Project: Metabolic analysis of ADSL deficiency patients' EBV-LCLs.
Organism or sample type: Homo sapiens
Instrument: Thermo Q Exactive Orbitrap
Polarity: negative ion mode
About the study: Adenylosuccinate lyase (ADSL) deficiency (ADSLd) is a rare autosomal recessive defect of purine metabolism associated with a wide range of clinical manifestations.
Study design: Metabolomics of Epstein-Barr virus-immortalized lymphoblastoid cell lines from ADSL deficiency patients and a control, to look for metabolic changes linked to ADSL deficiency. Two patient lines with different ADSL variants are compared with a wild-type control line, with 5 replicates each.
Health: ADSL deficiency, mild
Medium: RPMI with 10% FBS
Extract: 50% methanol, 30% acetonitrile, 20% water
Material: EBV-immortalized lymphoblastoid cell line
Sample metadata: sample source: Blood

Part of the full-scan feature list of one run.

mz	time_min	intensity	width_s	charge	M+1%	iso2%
94.977	11.33	9.1e4	10	-	-	-
377.086	11.33	7.6e4	6	-	-	-
158.944	11.33	5.0e4	24	-	-	-
247.082	11.33	5.0e4	43	-	-	-
319.126	11.36	4.7e5	9	1	12	-
96.978	11.36	4.4e5	72	-	-	-
166.015	11.36	1.7e5	11	-	-	-
156.030	11.36	7.6e4	23	-	-	-
350.041	11.36	5.7e4	18	-	-	-
122.025	11.38	1.5e5	30	-	-	-
126.905	11.38	1.5e5	47	-	-	-
174.955	11.40	3.5e5	39	-	-	-
208.935	11.40	1.1e5	19	-	-	-
229.083	11.40	1.0e5	10	-	-	-
196.903	11.40	5.7e4	18	-	-	-
171.006	11.42	2.9e5	10	-	-	-
139.040	11.42	5.8e4	35	-	-	-
73.030	11.44	4.8e5	25	-	-	-
146.966	11.44	1.4e5	16	-	-	-
180.813	11.44	1.1e5	20	-	-	-
132.868	11.44	1.0e5	23	-	-	-
140.978	11.44	1.0e5	44	-	-	-
328.880	11.44	8.3e4	19	-	-	-
224.763	11.44	7.7e4	23	-	-	-
87.020	11.44	5.1e4	30	-	-	-
76.970	11.46	4.6e5	20	-	-	-
274.105	11.46	3.5e5	10	1	10	-
178.815	11.46	1.8e5	22	-	-	-
142.917	11.46	1.6e5	25	-	-	-
254.882	11.46	1.4e5	16	-	-	-
176.817	11.46	1.3e5	18	-	-	-
222.765	11.46	8.5e4	20	-	-	-
83.036	11.46	7.4e4	49	-	-	-
394.852	11.46	6.0e4	14	-	-	-
173.957	11.48	5.3e5	25	1	15	-
125.900	11.48	2.3e5	14	-	-	-
312.915	11.48	7.2e4	19	-	-	-
109.041	11.48	5.8e4	34	-	-	-
95.980	11.50	6.7e5	30	-	-	-
232.925	11.50	6.6e5	37	-	-	-
